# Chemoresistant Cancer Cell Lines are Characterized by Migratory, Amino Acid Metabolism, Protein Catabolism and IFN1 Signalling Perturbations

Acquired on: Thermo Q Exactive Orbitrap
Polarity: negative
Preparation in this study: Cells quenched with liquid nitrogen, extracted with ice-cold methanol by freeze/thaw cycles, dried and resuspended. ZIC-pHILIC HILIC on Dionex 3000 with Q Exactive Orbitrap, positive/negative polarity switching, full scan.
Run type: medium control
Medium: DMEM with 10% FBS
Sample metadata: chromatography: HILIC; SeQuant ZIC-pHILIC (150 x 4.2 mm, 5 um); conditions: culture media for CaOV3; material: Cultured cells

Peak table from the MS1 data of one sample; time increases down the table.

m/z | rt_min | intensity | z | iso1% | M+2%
376.9057 | 14.38 | 2.8e6 | - | - | -
414.9449 | 14.38 | 2.5e6 | - | - | -
292.9238 | 14.38 | 2.1e6 | - | - | -
307.0019 | 14.38 | 1.9e6 | - | - | -
390.9838 | 14.38 | 1.8e6 | - | - | -
354.9238 | 14.38 | 1.8e6 | - | - | -
558.9479 | 14.38 | 1.5e6 | - | - | -
190.9546 | 14.38 | 1.4e6 | - | - | -
436.9266 | 14.38 | 1.3e6 | - | - | -
430.8779 | 14.38 | 1.2e6 | - | - | -
190.9432 | 14.38 | 1.2e6 | - | - | -
285.0200 | 14.38 | 1.2e6 | - | - | -
520.9092 | 14.38 | 1.1e6 | - | - | -
310.9344 | 14.38 | 9.4e5 | - | - | -
569.9391 | 14.38 | 9.1e5 | - | - | -
398.8877 | 14.38 | 9.1e5 | - | - | -
246.9806 | 14.38 | 9.0e5 | - | - | -
369.0018 | 14.38 | 9.0e5 | - | - | -
130.0619 | 14.38 | 8.2e5 | - | - | -
642.9299 | 14.38 | 8.0e5 | - | - | -
571.0467 | 14.38 | 7.2e5 | - | - | -
611.9303 | 14.38 | 7.0e5 | - | - | -
458.9090 | 14.38 | 6.9e5 | - | - | -
300.9524 | 14.38 | 6.9e5 | - | - | -
150.9621 | 14.38 | 6.6e5 | - | - | -
258.0081 | 14.38 | 6.5e5 | - | - | -
686.8940 | 14.38 | 6.5e5 | - | - | -
267.0092 | 14.38 | 6.5e5 | - | - | -
1004.7854 | 14.38 | 6.1e5 | - | - | -
99.0061 | 14.38 | 6.1e5 | - | - | -
726.9130 | 14.38 | 5.6e5 | - | - | -
564.9975 | 14.38 | 5.6e5 | - | - | -
154.9957 | 14.38 | 5.4e5 | - | - | -
502.8744 | 14.38 | 5.3e5 | - | - | -
181.0601 | 14.38 | 5.2e5 | - | - | -
536.9658 | 14.38 | 5.2e5 | - | - | -
533.9967 | 14.38 | 5.2e5 | - | - | -
202.0413 | 14.38 | 4.8e5 | - | - | -
365.9142 | 14.38 | 4.7e5 | - | - | -
322.9343 | 14.38 | 4.1e5 | - | - | -
